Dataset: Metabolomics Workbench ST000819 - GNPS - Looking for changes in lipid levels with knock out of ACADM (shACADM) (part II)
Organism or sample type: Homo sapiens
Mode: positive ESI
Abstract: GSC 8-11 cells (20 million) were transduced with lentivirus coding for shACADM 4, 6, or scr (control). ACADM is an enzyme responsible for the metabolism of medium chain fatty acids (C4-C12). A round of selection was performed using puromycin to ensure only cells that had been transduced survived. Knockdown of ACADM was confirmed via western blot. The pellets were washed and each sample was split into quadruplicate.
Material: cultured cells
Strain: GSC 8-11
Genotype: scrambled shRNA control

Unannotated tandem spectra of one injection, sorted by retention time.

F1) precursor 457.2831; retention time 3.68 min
|ProductMz|I|
|:-:|:-:|
|285.161|14|
|323.225|639|
|341.235|20|
|345.158|17|
|397.271|150|
|401.221|84|
|457.280|999|

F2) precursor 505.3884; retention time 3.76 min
|ProductMz|I|
|:-:|:-:|
|59.062|69|
|89.058|63|
|115.088|42|
|133.085|95|
|137.096|34|
|149.017|65|
|155.031|17|
|165.090|637|
|165.160|16|
|177.110|67|
|196.171|52|
|295.305|21|
|341.347|38|
|362.219|16|
|370.731|47|
|389.230|32|
|429.370|283|
|447.382|631|
|488.331|36|
|488.358|90|
|496.872|377|
|505.386|999|

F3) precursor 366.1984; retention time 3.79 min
|ProductMz|I|
|:-:|:-:|
|88.113|289|
|185.960|20|
|201.045|154|
|223.108|127|
|265.118|40|
|279.094|999|
|313.257|79|
|324.199|107|
|331.240|27|
|331.259|72|
|349.205|33|
|349.297|46|
|366.193|251|

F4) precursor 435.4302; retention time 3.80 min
|ProductMz|I|
|:-:|:-:|
|55.058|21|
|83.089|41|
|84.087|51|
|100.112|953|
|312.291|20|
|374.270|83|
|375.275|540|
|435.427|999|

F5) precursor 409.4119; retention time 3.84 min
|ProductMz|I|
|:-:|:-:|
|71.088|38|
|74.097|48|
|113.132|30|
|149.023|999|
|150.027|491|
|167.033|150|
|168.037|76|
|261.149|22|
|262.153|38|
|279.158|57|
|280.160|105|
|392.287|983|

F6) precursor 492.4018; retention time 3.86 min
|ProductMz|I|
|:-:|:-:|
|88.115|25|
|101.108|37|
|102.129|999|
|149.021|32|
|251.046|62|
|307.110|127|
|363.170|268|
|391.281|33|
|411.098|22|
|419.234|200|
|475.296|403|
|492.405|644|

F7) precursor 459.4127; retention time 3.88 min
|ProductMz|I|
|:-:|:-:|
|59.064|79|
|69.048|214|
|88.112|230|
|89.112|117|
|95.084|56|
|149.025|145|
|159.060|120|
|226.213|129|
|255.223|91|
|256.231|103|
|272.214|63|
|350.341|999|
|358.309|176|
|382.276|75|
|382.303|298|
|399.292|171|
|399.339|114|
|424.350|79|
|441.326|60|
|442.318|120|
|442.352|70|
|442.382|336|

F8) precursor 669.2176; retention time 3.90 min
|ProductMz|I|
|:-:|:-:|
|59.063|160|
|279.090|84|
|413.266|11|
|519.234|16|
|530.054|8|
|563.250|8|
|608.863|9|
|610.145|17|
|652.364|23|
|669.227|999|

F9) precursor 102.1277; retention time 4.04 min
|ProductMz|I|
|:-:|:-:|
|58.070|108|
|60.049|603|
|60.085|190|
|61.070|19|
|72.085|17|
|74.099|75|
|84.086|36|
|102.129|999|

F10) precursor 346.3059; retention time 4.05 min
|ProductMz|I|
|:-:|:-:|
|88.114|18|
|98.984|205|
|135.080|17|
|157.086|12|
|174.991|123|
|176.992|67|
|199.108|27|
|244.923|38|
|250.997|61|
|252.998|170|
|297.165|41|
|311.218|25|
|329.007|534|
|329.074|60|
|329.143|26|
|329.191|52|
|329.210|50|
|329.225|48|
|329.259|78|
|346.308|999|

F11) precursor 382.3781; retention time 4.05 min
|ProductMz|I|
|:-:|:-:|
|59.064|811|
|59.084|37|
|88.114|188|
|102.086|29|
|121.094|32|
|196.128|27|
|240.165|60|
|247.130|31|
|295.218|50|
|341.100|18|
|365.279|121|
|365.299|37|
|382.378|999|

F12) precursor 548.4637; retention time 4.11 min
|ProductMz|I|
|:-:|:-:|
|74.093|9|
|88.113|317|
|211.153|9|
|315.213|35|
|365.323|67|
|383.299|9|
|383.329|111|
|425.824|9|
|488.261|16|
|489.241|48|
|513.416|33|
|530.384|20|
|531.327|35|
|531.383|25|
|548.464|999|

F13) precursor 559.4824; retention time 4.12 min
|ProductMz|I|
|:-:|:-:|
|88.112|55|
|146.149|19|
|250.176|648|
|370.356|30|
|439.288|62|
|499.290|26|
|499.308|139|
|517.305|35|
|542.390|75|
|559.479|999|

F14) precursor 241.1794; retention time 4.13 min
|ProductMz|I|
|:-:|:-:|
|85.044|39|
|88.114|27|
|98.976|999|
|126.093|22|
|127.082|66|
|128.085|29|
|130.089|22|
|140.001|615|
|140.071|23|
|157.102|33|
|158.997|174|
|159.030|140|
|165.074|25|
|180.977|450|
|181.025|137|
|187.149|27|
|199.143|41|
|200.022|82|
|200.057|69|

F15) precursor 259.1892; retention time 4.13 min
|ProductMz|I|
|:-:|:-:|
|59.063|128|
|88.113|164|
|98.976|405|
|101.059|80|
|127.065|72|
|152.972|79|
|154.125|79|
|157.980|80|
|158.013|999|
|172.107|125|
|180.981|161|
|180.993|64|
|182.121|97|
|199.036|157|
|199.112|180|
|218.063|70|
|224.172|143|
|224.186|107|
|241.215|99|
|242.093|99|
|242.138|373|
|242.177|198|

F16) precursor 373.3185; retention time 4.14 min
|ProductMz|I|
|:-:|:-:|
|59.063|26|
|88.114|117|
|88.120|21|
|111.045|36|
|129.050|77|
|129.060|13|
|130.055|13|
|130.065|13|
|131.059|26|
|231.072|69|
|243.183|35|
|263.235|37|
|271.935|84|
|271.950|37|
|291.187|19|
|314.162|40|
|355.379|21|
|356.108|579|
|356.216|86|
|356.321|96|
|373.313|999|

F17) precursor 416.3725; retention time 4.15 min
|ProductMz|I|
|:-:|:-:|
|59.066|67|
|88.113|292|
|88.124|49|
|99.039|52|
|119.087|76|
|129.055|215|
|199.077|25|
|255.194|195|
|273.198|87|
|333.108|96|
|371.317|134|
|381.314|102|
|399.249|553|
|399.265|192|
|399.303|209|
|399.339|999|

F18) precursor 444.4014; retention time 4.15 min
|ProductMz|I|
|:-:|:-:|
|59.064|618|
|74.099|774|
|81.071|110|
|88.117|129|
|102.130|62|
|132.135|282|
|133.088|141|
|145.084|111|
|165.087|118|
|185.115|167|
|185.127|125|
|211.202|311|
|315.182|571|
|324.237|165|
|342.333|170|
|351.347|430|
|409.327|62|
|409.373|186|
|427.296|633|
|427.369|999|

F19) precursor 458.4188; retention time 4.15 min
|ProductMz|I|
|:-:|:-:|
|88.078|52|
|88.114|999|
|205.192|22|
|315.190|20|
|351.337|50|
|398.272|23|
|398.296|73|
|441.326|84|
|458.421|936|

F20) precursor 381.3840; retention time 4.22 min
|ProductMz|I|
|:-:|:-:|
|84.082|214|
|88.111|462|
|102.087|157|
|102.123|157|
|107.080|161|
|172.945|409|
|195.123|199|
|196.129|272|
|216.934|916|
|252.044|247|
|254.279|248|
|258.981|188|
|260.946|314|
|260.963|189|
|293.197|266|
|296.180|602|
|311.227|274|
|320.980|488|
|336.320|999|
|363.299|742|
|364.316|965|
|364.351|495|

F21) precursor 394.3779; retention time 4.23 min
|ProductMz|I|
|:-:|:-:|
|59.064|750|
|71.094|18|
|88.115|28|
|89.059|17|
|149.021|111|
|150.027|114|
|151.029|112|
|152.031|32|
|169.036|22|
|195.121|124|
|273.936|30|
|281.164|16|
|359.292|21|
|377.268|20|
|377.326|173|
|394.378|999|

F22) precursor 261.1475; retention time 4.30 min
|ProductMz|I|
|:-:|:-:|
|98.976|999|
|99.980|224|
|140.003|410|
|141.004|190|
|144.086|58|
|158.995|256|
|159.029|376|
|159.962|21|
|159.998|144|
|160.010|62|
|160.039|62|
|179.062|43|
|201.022|115|
|201.049|115|
|201.060|329|
|220.056|108|
|226.193|49|
|244.119|110|
|244.148|51|
|244.161|51|

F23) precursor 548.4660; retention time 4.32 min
|ProductMz|I|
|:-:|:-:|
|88.114|446|
|180.975|99|
|181.053|52|
|181.083|89|
|237.128|53|
|360.322|270|
|367.342|25|
|383.347|33|
|390.329|104|
|458.291|999|
|476.311|56|
|518.299|249|
|531.334|49|
|548.468|905|

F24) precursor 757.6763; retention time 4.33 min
|ProductMz|I|
|:-:|:-:|
|360.323|216|
|390.334|999|
|757.678|201|

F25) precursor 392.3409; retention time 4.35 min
|ProductMz|I|
|:-:|:-:|
|57.072|29|
|71.087|46|
|149.023|999|
|150.026|511|
|167.033|133|
|168.036|65|
|262.151|26|
|279.159|46|
|280.161|82|
|362.327|61|
|392.336|154|

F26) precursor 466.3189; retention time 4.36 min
|ProductMz|I|
|:-:|:-:|
|74.102|23|
|129.102|23|
|339.353|55|
|376.288|591|
|425.275|144|
|436.307|999|
|448.381|35|
|449.372|21|
|449.382|70|

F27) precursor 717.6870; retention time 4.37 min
|ProductMz|I|
|:-:|:-:|
|184.068|57|
|350.332|148|
|350.342|138|
|602.531|194|
|687.673|382|
|699.510|42|
|717.679|999|

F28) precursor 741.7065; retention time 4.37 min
|ProductMz|I|
|:-:|:-:|
|285.240|191|
|338.345|313|
|344.355|999|
|350.354|106|
|351.345|319|
|374.306|767|
|374.354|658|
|403.190|341|
|404.295|456|
|405.200|456|
|431.215|706|
|431.224|353|

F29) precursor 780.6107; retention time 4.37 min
|ProductMz|I|
|:-:|:-:|
|100.111|162|
|104.992|71|
|105.004|74|
|184.075|146|
|322.281|64|
|339.288|66|
|360.319|915|
|361.324|999|
|413.261|784|
|413.285|109|
|442.287|264|
|442.328|841|
|442.358|75|
|443.234|76|
|443.324|939|
|443.357|189|
|577.493|86|
|595.474|328|
|621.481|268|
|639.530|136|
|714.645|48|
|762.511|485|

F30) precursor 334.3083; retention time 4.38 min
|ProductMz|I|
|:-:|:-:|
|67.056|11|
|129.070|5|
|141.091|11|
|251.180|14|
|263.238|22|
|293.210|8|
|299.224|24|
|317.137|12|
|317.250|24|
|334.305|999|

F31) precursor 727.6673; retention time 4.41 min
|ProductMz|I|
|:-:|:-:|
|184.071|28|
|360.324|377|
|373.296|54|
|374.306|67|
|374.315|40|
|389.336|137|
|390.333|999|

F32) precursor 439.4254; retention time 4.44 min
|ProductMz|I|
|:-:|:-:|
|60.048|80|
|102.093|999|
|102.128|42|
|303.304|21|
|321.311|45|
|338.341|463|
|439.424|706|

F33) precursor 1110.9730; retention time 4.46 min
|ProductMz|I|
|:-:|:-:|
|376.288|36|
|436.309|715|
|773.641|999|
|1110.973|520|

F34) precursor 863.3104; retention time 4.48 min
|ProductMz|I|
|:-:|:-:|
|357.314|339|
|525.980|869|
|526.481|43|
|694.646|999|
|695.150|64|
|863.315|758|

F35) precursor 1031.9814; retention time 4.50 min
|ProductMz|I|
|:-:|:-:|
|357.313|140|
|525.979|628|
|526.484|31|
|579.526|48|
|694.646|999|
|695.151|41|
|863.313|736|
|863.804|58|
|1014.848|34|
|1031.980|343|

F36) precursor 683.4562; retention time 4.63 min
|ProductMz|I|
|:-:|:-:|
|59.064|38|
|293.164|7|
|293.204|10|
|344.349|180|
|345.354|323|
|346.309|7|
|346.355|184|
|360.321|7|
|413.280|7|
|467.442|7|
|500.436|19|
|542.439|7|
|545.264|8|
|577.239|7|
|621.283|10|
|623.303|25|
|623.337|13|
|624.416|11|
|624.436|24|
|665.468|7|
|666.482|10|
|683.465|999|

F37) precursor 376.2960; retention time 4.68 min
|ProductMz|I|
|:-:|:-:|
|88.110|69|
|139.070|35|
|155.112|12|
|256.261|78|
|256.964|194|
|267.265|72|
|267.279|48|
|285.282|50|
|293.196|17|
|316.003|35|
|334.191|36|
|341.186|36|
|341.203|18|
|341.223|36|
|341.252|81|
|341.269|154|
|341.303|271|
|359.160|37|
|359.183|19|
|359.199|19|
|359.309|111|
|376.298|999|

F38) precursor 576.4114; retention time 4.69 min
|ProductMz|I|
|:-:|:-:|
|57.073|7|
|88.114|206|
|102.128|9|
|132.141|18|
|165.089|100|
|177.119|12|
|203.138|10|
|257.119|12|
|275.128|95|
|377.176|9|
|385.351|7|
|429.375|119|
|429.395|67|
|430.381|175|
|431.387|83|
|447.261|10|
|541.431|111|
|559.334|21|
|559.381|63|
|559.413|27|
|559.454|11|
|576.414|999|

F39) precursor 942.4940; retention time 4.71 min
|ProductMz|I|
|:-:|:-:|
|204.081|88|
|274.081|95|
|314.082|81|
|366.143|88|
|479.186|101|
|520.503|79|
|520.522|79|
|665.501|148|
|844.609|100|
|844.638|100|
|880.440|102|
|880.461|438|
|881.453|239|
|882.381|102|
|882.474|387|
|882.509|68|
|911.301|69|
|911.425|173|
|924.467|140|
|924.527|70|
|924.582|221|
|942.499|999|

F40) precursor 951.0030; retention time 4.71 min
|ProductMz|I|
|:-:|:-:|
|138.058|82|
|168.065|118|
|204.082|60|
|264.259|34|
|274.088|52|
|274.102|116|
|292.095|192|
|366.140|604|
|520.497|296|
|520.522|72|
|538.523|41|
|641.510|80|
|657.222|999|
|682.534|220|
|797.292|89|
|844.614|306|
|862.608|443|
|862.639|62|
|862.661|72|
|890.451|63|
|919.894|213|
|942.501|582|

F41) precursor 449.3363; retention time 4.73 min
|ProductMz|I|
|:-:|:-:|
|59.064|999|
|83.051|30|
|121.065|32|
|137.094|21|
|139.075|68|
|140.079|46|
|141.083|23|
|153.089|24|
|163.079|23|
|181.083|26|
|182.090|52|
|183.090|46|
|238.148|21|
|322.238|21|
|350.344|22|
|431.356|28|
|431.382|37|
|449.335|550|

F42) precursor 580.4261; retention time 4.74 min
|ProductMz|I|
|:-:|:-:|
|118.116|18|
|132.138|108|
|133.142|19|
|133.147|26|
|193.119|31|
|226.180|25|
|439.415|886|
|447.381|106|
|580.428|999|

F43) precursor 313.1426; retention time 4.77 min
|ProductMz|I|
|:-:|:-:|
|59.066|106|
|65.048|93|
|84.080|35|
|91.056|823|
|95.083|21|
|121.026|30|
|149.023|999|
|149.097|26|
|181.086|22|
|183.117|29|
|205.084|292|
|212.124|24|
|239.064|58|
|254.145|26|
|277.213|72|
|278.218|27|
|295.196|28|
|296.222|60|
|313.142|421|

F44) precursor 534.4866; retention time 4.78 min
|ProductMz|I|
|:-:|:-:|
|88.114|568|
|447.381|229|
|534.487|999|

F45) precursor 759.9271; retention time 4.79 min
|ProductMz|I|
|:-:|:-:|
|138.054|84|
|167.033|45|
|168.065|111|
|186.075|70|
|204.086|257|
|256.081|48|
|264.268|253|
|274.091|761|
|292.101|653|
|366.138|568|
|454.153|256|
|502.496|113|
|520.507|707|
|528.194|55|
|538.516|153|
|605.371|109|
|614.382|357|
|657.236|498|
|682.556|189|
|700.573|43|
|750.926|61|
|759.927|999|

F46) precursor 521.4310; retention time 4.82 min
|ProductMz|I|
|:-:|:-:|
|59.063|201|
|59.091|11|
|74.100|25|
|102.123|25|
|102.131|48|
|137.126|23|
|210.184|21|
|264.262|32|
|265.267|80|
|270.277|20|
|521.428|999|

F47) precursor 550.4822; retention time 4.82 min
|ProductMz|I|
|:-:|:-:|
|88.114|405|
|132.139|172|
|165.093|16|
|189.127|33|
|413.370|62|
|427.352|25|
|447.395|13|
|448.378|38|
|550.477|999|

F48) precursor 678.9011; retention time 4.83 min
|ProductMz|I|
|:-:|:-:|
|126.055|147|
|138.052|123|
|144.065|105|
|167.036|68|
|168.067|91|
|184.068|296|
|186.075|286|
|204.086|454|
|264.269|588|
|274.093|735|
|292.094|134|
|292.111|149|
|309.280|154|
|327.355|190|
|366.138|134|
|502.514|313|
|512.837|79|
|520.507|999|
|538.499|162|
|658.484|135|
|669.899|181|
|678.904|822|

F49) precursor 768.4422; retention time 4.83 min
|ProductMz|I|
|:-:|:-:|
|138.054|82|
|167.033|45|
|168.066|91|
|186.077|64|
|204.085|243|
|256.082|59|
|264.268|186|
|274.092|698|
|292.100|463|
|366.138|537|
|454.155|227|
|502.494|133|
|520.508|697|
|521.503|45|
|538.524|123|
|605.375|98|
|614.381|224|
|627.502|77|
|657.232|484|
|682.571|145|
|710.525|62|
|759.930|999|

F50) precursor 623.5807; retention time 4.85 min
|ProductMz|I|
|:-:|:-:|
|59.063|92|
|210.185|8|
|227.210|15|
|228.198|10|
|286.247|169|
|530.483|11|
|547.515|132|
|621.582|8|
|623.580|999|

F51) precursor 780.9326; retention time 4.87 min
|ProductMz|I|
|:-:|:-:|
|124.998|107|
|168.060|99|
|184.074|999|
|204.087|88|
|222.093|171|
|316.097|123|
|334.111|210|
|429.361|72|
|496.166|51|
|509.301|52|
|520.498|219|
|550.354|54|
|614.359|57|
|621.414|115|
|621.446|57|
|622.408|96|
|650.452|59|
|699.250|91|
|722.486|93|
|722.507|103|
|722.537|88|
|722.626|124|

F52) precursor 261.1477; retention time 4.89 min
|ProductMz|I|
|:-:|:-:|
|88.114|125|
|98.975|999|
|99.980|338|
|140.001|398|
|140.996|109|
|141.006|121|
|141.039|109|
|158.996|310|
|159.035|159|
|159.997|174|
|160.038|334|
|200.951|98|
|201.024|244|
|201.067|195|
|201.108|65|
|220.095|102|
|226.186|52|
|243.154|107|
|243.194|72|
|244.076|72|
|244.136|36|
|244.160|108|

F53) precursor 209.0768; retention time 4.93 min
|ProductMz|I|
|:-:|:-:|
|59.065|102|
|107.050|33|
|125.071|99|
|149.023|54|
|149.061|20|
|167.117|68|
|167.960|31|
|191.161|89|
|209.079|999|

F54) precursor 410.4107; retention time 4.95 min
|ProductMz|I|
|:-:|:-:|
|57.077|61|
|58.075|49|
|59.064|755|
|88.115|68|
|102.093|32|
|132.138|417|
|149.021|436|
|150.025|347|
|151.029|296|
|167.034|145|
|168.033|62|
|192.102|45|
|280.171|81|
|339.256|89|
|350.129|150|
|350.355|45|
|352.238|30|
|393.289|999|
|393.343|64|

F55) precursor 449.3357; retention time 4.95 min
|ProductMz|I|
|:-:|:-:|
|59.064|589|
|385.380|12|
|403.389|21|
|431.372|13|
|431.391|23|
|449.335|999|

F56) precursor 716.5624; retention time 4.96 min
|ProductMz|I|
|:-:|:-:|
|155.108|40|
|184.071|45|
|383.240|966|
|467.373|999|
|533.443|130|
|601.518|44|
|639.467|111|
|639.503|26|
|656.507|62|
|657.438|105|
|681.523|468|
|698.527|87|
|714.232|20|

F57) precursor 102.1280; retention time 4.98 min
|ProductMz|I|
|:-:|:-:|
|58.069|90|
|60.048|686|
|60.084|209|
|72.084|26|
|74.099|61|
|84.083|17|
|102.129|999|

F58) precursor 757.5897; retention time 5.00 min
|ProductMz|I|
|:-:|:-:|
|59.064|27|
|514.458|43|
|514.489|21|
|574.480|14|
|638.450|86|
|697.480|17|
|697.525|603|
|699.515|24|
|699.543|29|
|739.521|25|
|752.521|13|
|757.583|999|

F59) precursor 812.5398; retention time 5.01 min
|ProductMz|I|
|:-:|:-:|
|184.074|56|
|311.261|74|
|313.273|900|
|337.272|60|
|359.262|22|
|361.275|67|
|385.275|501|
|387.291|57|
|623.502|148|
|698.533|18|
|753.529|112|
|754.527|637|
|759.491|82|
|777.481|35|
|777.516|82|
|794.603|21|
|795.512|450|
|812.550|999|

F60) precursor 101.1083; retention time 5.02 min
|ProductMz|I|
|:-:|:-:|
|55.056|70|
|56.061|18|
|59.063|490|
|59.091|13|
|60.046|51|
|83.051|15|
|83.086|30|
|84.088|68|
|101.109|999|
